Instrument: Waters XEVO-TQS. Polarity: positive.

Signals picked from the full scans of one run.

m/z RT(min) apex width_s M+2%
471.763 10.83 1.7e7 32 -
489.114 10.83 1.5e7 21 -
489.306 10.83 1.5e7 27 -
470.739 10.83 1.4e7 17 -
489.498 10.83 1.4e7 22 -
660.627 10.83 1.1e7 13 -
123.307 10.84 1.5e7 127 -
359.334 10.84 1.5e7 27 -
109.282 10.84 1.3e7 6 -
109.026 10.84 1.3e7 23 -
135.667 10.84 1.3e7 12 -
489.562 10.84 1.2e7 21 -
106.913 10.84 1.2e7 5 -
487.769 10.86 1.8e7 27 -
277.760 10.86 1.2e7 6 -
435.525 10.88 1.5e7 206 -
471.891 10.88 1.4e7 25 -
106.849 10.88 1.2e7 26 -
163.075 10.88 1.2e7 8 -
281.794 10.89 1.4e7 19 -
150.011 10.89 1.3e7 21 -
108.898 10.89 1.2e7 6 -
120.617 10.89 1.2e7 11 -
151.420 10.89 1.1e7 20 -
705.697 10.91 1.4e7 19 -
150.139 10.91 1.3e7 20 -
195.029 10.91 1.2e7 8 -
106.208 10.91 1.1e7 11 -
578.361 10.93 1.9e7 22 -
578.041 10.93 1.8e7 24 -
578.105 10.93 1.7e7 20 -
578.489 10.93 1.7e7 18 -
176.779 10.93 1.3e7 18 -
145.272 10.93 1.1e7 9 -
578.233 10.94 1.8e7 23 -
177.035 10.94 1.6e7 251 -
578.617 10.94 1.6e7 12 -
82.705 10.94 1.3e7 21 -
135.218 10.94 1.2e7 12 -
578.553 10.96 1.6e7 18 -
177.355 10.96 1.4e7 40 -
171.144 10.96 1.2e7 7 -
149.947 10.96 1.2e7 12 -
125.228 10.96 1.1e7 12 -
577.913 10.98 1.6e7 13 -
215.136 10.98 1.4e7 7 -
163.267 10.98 1.3e7 12 -
586.812 10.98 1.2e7 14 -
283.203 10.98 1.2e7 6 -
179.212 10.98 1.2e7 11 -
603.970 10.98 1.2e7 10 -
158.016 10.98 1.1e7 7 -
170.951 10.98 1.1e7 8 -
542.253 10.98 1.0e7 8 -
577.977 10.99 1.7e7 21 -
577.849 10.99 1.4e7 10 -
69.320 10.99 1.4e7 28 -
81.296 10.99 1.4e7 20 -
195.285 10.99 1.2e7 10 -
292.680 10.99 1.2e7 10 -
316.307 10.99 1.1e7 6 -
106.080 11.01 1.3e7 4 -
106.977 11.03 1.3e7 39 -
105.952 11.03 1.1e7 14 -
215.264 11.03 1.1e7 7 -
80.592 11.03 1.1e7 22 -
629.834 11.04 1.8e7 276 -
84.946 11.04 1.7e7 345 -
435.205 11.04 1.6e7 302 -
278.529 11.04 1.2e7 7 -
125.036 11.06 1.1e7 9 -
215.200 11.08 1.6e7 9 -
395.381 11.08 1.2e7 8 -
85.075 11.09 1.8e7 263 -
107.105 11.13 1.4e7 43 -
108.898 11.13 1.2e7 5 -
215.072 11.15 1.3e7 25 -
106.913 11.15 1.2e7 11 -
600.320 11.15 1.2e7 6 -
282.755 11.15 1.0e7 8 -
778.806 11.16 1.6e7 249 -
604.162 11.16 1.3e7 101 -
778.038 11.18 1.8e7 296 -
124.908 11.18 1.2e7 24 -
215.008 11.18 1.1e7 14 -
158.080 11.18 1.1e7 9 -
779.511 11.20 1.1e7 11 -
705.441 11.21 1.8e7 226 -
777.974 11.21 1.5e7 89 -
600.448 11.21 1.4e7 25 -
435.654 11.21 1.3e7 17 -
600.384 11.21 1.2e7 13 -
125.100 11.21 1.0e7 10 -
705.377 11.23 1.9e7 237 -
660.371 11.23 1.5e7 109 -
176.779 11.23 1.3e7 7 -
600.192 11.23 1.1e7 4 -
600.256 11.23 1.1e7 8 -
219.234 11.23 1.0e7 11 -
705.313 11.25 1.8e7 255 -
84.882 11.25 1.7e7 282 -
705.633 11.25 1.7e7 173 -
84.690 11.25 1.3e7 6 -
631.946 11.26 1.2e7 20 -
604.546 11.26 1.1e7 9 -
542.317 11.26 1.0e7 8 -
88.533 11.28 1.5e7 9 -
106.080 11.28 1.3e7 16 -
282.883 11.28 1.1e7 7 -
603.970 11.28 1.0e7 10 -
133.938 11.30 1.7e7 11 -
150.331 11.30 1.7e7 31 -
134.258 11.30 1.5e7 7 -
778.870 11.30 1.5e7 170 -
133.809 11.30 1.4e7 7 -
134.834 11.30 1.4e7 41 -
133.681 11.30 1.4e7 6 -
122.218 11.30 1.3e7 26 -
122.154 11.30 1.3e7 41 -
135.154 11.30 1.3e7 42 -
122.731 11.30 1.2e7 27 -
135.667 11.30 1.2e7 6 -
148.410 11.30 1.1e7 7 -
64.837 11.30 1.1e7 6 -
214.752 11.30 1.1e7 21 -
134.066 11.31 1.6e7 12 -
133.873 11.31 1.5e7 11 -
779.062 11.31 1.5e7 72 -
604.354 11.31 1.5e7 90 -
133.745 11.31 1.4e7 10 -
779.383 11.31 1.3e7 36 -
134.322 11.31 1.2e7 6 -
106.849 11.31 1.0e7 10 -
134.130 11.33 1.6e7 11 -
134.002 11.33 1.5e7 7 -
134.194 11.33 1.4e7 11 -
121.898 11.33 1.4e7 44 -
121.962 11.33 1.2e7 22 -
600.128 11.33 1.2e7 9 -
109.282 11.33 1.0e7 7 -
149.563 11.35 1.5e7 21 -
122.026 11.35 1.4e7 27 -
106.208 11.36 1.1e7 12 -
163.075 11.36 1.1e7 17 -
162.883 11.36 1.1e7 6 -
705.569 11.38 1.8e7 250 -
163.139 11.38 1.4e7 13 -
125.292 11.38 1.1e7 8 -
107.297 11.38 1.1e7 7 -
705.697 11.40 1.5e7 82 -
600.512 11.40 1.3e7 9 -
121.834 11.40 1.3e7 35 -
68.551 11.40 1.2e7 12 -
778.999 11.41 1.6e7 109 -
779.255 11.41 1.4e7 105 -
107.041 11.41 1.3e7 68 -
367.209 11.41 1.1e7 9 -
81.296 11.41 1.1e7 15 -
394.805 11.41 1.1e7 14 -
703.905 11.43 1.5e7 177 -
219.042 11.43 1.4e7 22 -
108.962 11.43 1.3e7 19 -
146.553 11.43 1.2e7 27 -
219.234 11.43 1.2e7 12 -
542.381 11.43 1.1e7 13 -
600.384 11.43 1.1e7 8 -
123.307 11.45 1.3e7 12 -
215.136 11.45 1.3e7 10 -
84.690 11.45 1.3e7 7 -
122.090 11.45 1.2e7 18 -
779.575 11.45 1.2e7 8 -
779.511 11.45 1.2e7 16 -
705.057 11.46 1.9e7 278 -
660.179 11.46 1.4e7 29 -
158.272 11.46 1.3e7 25 -
705.505 11.48 1.7e7 270 -
435.589 11.48 1.5e7 49 -
219.170 11.48 1.4e7 11 -
367.273 11.48 1.4e7 11 -
394.997 11.48 1.3e7 22 -
434.885 11.48 1.3e7 34 -
194.837 11.48 1.2e7 14 -
600.320 11.48 1.2e7 29 -
542.445 11.48 1.1e7 12 -
214.688 11.48 1.1e7 16 -
293.512 11.48 1.1e7 10 -
195.285 11.50 1.4e7 359 -
219.298 11.50 1.3e7 7 -
542.317 11.50 1.3e7 7 -
218.850 11.50 1.1e7 9 -
224.805 11.50 1.1e7 8 -
395.125 11.51 1.4e7 103 -
604.226 11.51 1.4e7 173 -
108.898 11.51 1.3e7 9 -
604.097 11.53 1.4e7 120 -
194.901 11.53 1.2e7 18 -
135.090 11.53 1.2e7 22 -
122.731 11.53 1.2e7 16 -
124.972 11.53 1.1e7 17 -
660.627 11.55 1.4e7 18 -
660.307 11.55 1.4e7 132 -
162.947 11.55 1.2e7 10 -
395.445 11.56 1.1e7 9 -
779.447 11.58 1.4e7 27 -
435.397 11.60 1.8e7 221 -
604.033 11.60 1.4e7 35 -
82.769 11.60 1.4e7 80 -
434.949 11.60 1.3e7 61 -
96.794 11.60 1.3e7 159 -
134.898 11.60 1.3e7 39 -
125.036 11.60 1.2e7 17 -
157.888 11.60 1.2e7 25 -
603.970 11.60 1.1e7 15 -
109.154 11.60 1.1e7 15 -
215.200 11.60 1.1e7 4 -
213.727 11.61 1.8e7 223 -
660.051 11.61 1.2e7 14 -
604.546 11.61 1.1e7 15 -
107.297 11.63 1.3e7 9 -
164.996 11.63 1.3e7 15 -
282.563 11.63 1.2e7 9 -
109.090 11.63 1.2e7 42 -
226.790 11.65 1.4e7 15 -
164.932 11.65 1.4e7 8 -
125.100 11.65 1.3e7 25 -
604.482 11.65 1.3e7 74 -
177.355 11.65 1.1e7 14 -
227.303 11.66 1.7e7 20 -
226.918 11.66 1.7e7 22 -
227.431 11.66 1.2e7 12 -
227.175 11.68 1.9e7 24 -
227.110 11.68 1.8e7 21 -
226.854 11.68 1.8e7 21 -
226.982 11.68 1.8e7 21 -
631.882 11.68 1.4e7 198 -
165.060 11.68 1.4e7 6 -
226.726 11.68 1.3e7 9 -
226.662 11.68 1.3e7 5 -
176.779 11.68 1.3e7 10 -
82.705 11.68 1.2e7 12 -
227.367 11.70 1.7e7 11 -
84.818 11.70 1.5e7 197 -
224.933 11.70 1.3e7 11 -
158.080 11.70 1.3e7 28 -
117.607 11.70 1.2e7 5 -
90.966 11.70 1.2e7 11 -
165.188 11.70 1.1e7 10 -
180.045 11.70 1.1e7 11 -
68.551 11.71 1.3e7 17 -
600.192 11.71 1.3e7 21 -
779.383 11.71 1.2e7 17 -
435.654 11.71 1.1e7 10 -
57.152 11.73 1.9e7 354 -
136.435 11.73 1.7e7 13 -
121.386 11.73 1.6e7 20 -
117.671 11.73 1.3e7 29 -
122.282 11.73 1.2e7 11 -
113.829 11.73 1.2e7 10 -
56.767 11.75 1.9e7 273 -
56.639 11.75 1.6e7 45 -
219.042 11.75 1.6e7 15 -
176.843 11.75 1.5e7 25 -
84.754 11.75 1.5e7 33 -
194.901 11.75 1.3e7 32 -
135.603 11.76 1.7e7 44 -
604.290 11.76 1.5e7 131 -
176.971 11.76 1.5e7 275 -
219.298 11.76 1.3e7 122 -
762.418 11.76 1.2e7 9 -
162.883 11.76 1.2e7 15 -
57.280 11.78 1.9e7 260 -
56.703 11.78 1.7e7 219 -
96.730 11.78 1.4e7 67 -
122.731 11.78 1.3e7 8 -
214.688 11.78 1.2e7 9 -
106.977 11.80 1.2e7 14 -
97.307 11.80 1.2e7 7 -
603.970 11.80 1.1e7 9 -
121.770 11.80 1.1e7 17 -
180.109 11.80 1.1e7 9 -
215.136 11.80 1.1e7 6 -
176.907 11.81 1.5e7 137 -
660.563 11.81 1.3e7 77 -
113.957 11.81 1.1e7 10 -
604.418 11.83 1.5e7 102 -
395.253 11.83 1.4e7 56 -
129.647 11.83 1.1e7 7 -
114.085 11.85 1.3e7 20 -
114.149 11.85 1.3e7 11 -
114.021 11.85 1.2e7 7 -
121.834 11.85 1.2e7 8 -
631.818 11.86 1.7e7 248 -
316.563 11.86 1.5e7 92 -
434.885 11.86 1.5e7 34 -
219.234 11.86 1.5e7 21 -
660.115 11.86 1.4e7 39 -
394.933 11.86 1.3e7 53 -
395.317 11.88 1.4e7 64 -
631.946 11.88 1.3e7 29 -
135.090 11.88 1.2e7 28 -
106.208 11.90 1.4e7 22 -
68.551 11.90 1.4e7 24 -
435.589 11.90 1.3e7 78 -
170.951 11.90 1.2e7 7 -
109.218 11.90 1.2e7 12 -
395.061 11.91 1.5e7 48 -
395.381 11.91 1.2e7 37 -
144.504 11.91 1.1e7 15 -
106.080 11.93 1.5e7 35 -
105.824 11.93 1.3e7 4 -
224.741 11.93 1.2e7 9 -
600.512 11.93 1.2e7 7 -
149.499 11.93 1.1e7 10 -
130.287 11.95 1.6e7 121 -
282.435 11.95 1.5e7 17 -
206.171 11.95 9.8e6 8 -
292.936 11.96 1.3e7 28 -
105.952 11.96 1.3e7 20 -
225.061 11.98 1.6e7 63 -
395.189 11.98 1.5e7 61 -
195.349 11.98 1.4e7 56 -
106.849 11.98 1.3e7 43 -
394.805 11.98 1.2e7 17 -
137.075 11.98 1.2e7 7 -
600.192 11.98 1.1e7 12 -
82.641 11.98 1.1e7 11 -
435.077 12.00 1.7e7 221 -
85.267 12.00 1.7e7 20 -
224.997 12.00 1.5e7 59 -
224.933 12.00 1.3e7 26 -
106.272 12.00 1.3e7 20 -
82.705 12.00 1.2e7 10 -
224.869 12.00 1.2e7 16 -
577.081 12.00 1.2e7 8 -
80.592 12.00 1.2e7 8 -
109.154 12.00 1.2e7 8 -
80.656 12.00 1.1e7 8 -
600.256 12.00 1.1e7 7 -
166.085 12.00 1.1e7 11 -
85.203 12.01 1.7e7 260 -
660.435 12.01 1.4e7 124 -
225.125 12.01 1.3e7 55 -
105.888 12.01 1.2e7 13 -
225.318 12.01 1.2e7 27 -
218.850 12.01 1.2e7 39 -
779.383 12.01 1.2e7 11 -
165.829 12.01 1.2e7 7 -
57.344 12.01 1.2e7 14 -
394.741 12.01 1.1e7 8 -
85.010 12.03 1.8e7 266 -
106.016 12.03 1.4e7 60 -
219.106 12.03 1.4e7 85 -
83.089 12.03 1.3e7 119 -
600.448 12.03 1.3e7 32 -
577.209 12.03 1.1e7 8 -
314.642 12.05 1.8e7 90 -
604.546 12.05 1.3e7 16 -
542.317 12.05 1.2e7 16 -
114.213 12.06 1.3e7 10 -
577.017 12.06 1.3e7 43 -
106.977 12.06 1.3e7 9 -
162.947 12.06 1.3e7 31 -
123.307 12.06 1.3e7 14 -
660.051 12.06 1.2e7 21 -
631.946 12.08 1.2e7 18 -
166.213 12.08 1.2e7 12 -
194.773 12.08 1.1e7 29 -
166.021 12.08 1.1e7 4 -
190.995 12.08 1.1e7 9 -
171.080 12.08 1.1e7 6 -
107.105 12.10 1.5e7 152 -
109.026 12.10 1.4e7 21 -
586.940 12.10 1.4e7 33 -
190.931 12.10 1.2e7 11 -
394.997 12.11 1.3e7 66 -
435.654 12.11 1.1e7 14 -
214.688 12.13 1.4e7 14 -
206.107 12.13 1.2e7 5 -
191.187 12.13 1.1e7 14 -
106.785 12.13 1.1e7 9 -
779.062 12.13 1.1e7 22 -
124.908 12.13 1.0e7 10 -
176.843 12.15 1.4e7 34 -
165.957 12.15 1.2e7 7 -
113.829 12.15 1.1e7 7 -
122.346 12.15 1.0e7 10 -
435.461 12.16 1.6e7 289 -
177.355 12.16 1.4e7 46 -
660.243 12.16 1.3e7 65 -
163.075 12.16 1.2e7 39 -
129.647 12.16 1.2e7 30 -
163.267 12.16 1.2e7 19 -
576.889 12.18 1.6e7 52 -
219.170 12.18 1.5e7 110 -
219.042 12.18 1.5e7 111 -
219.234 12.18 1.4e7 111 -
218.978 12.18 1.4e7 136 -
576.953 12.18 1.4e7 40 -
83.217 12.18 1.3e7 123 -
577.401 12.18 1.2e7 9 -
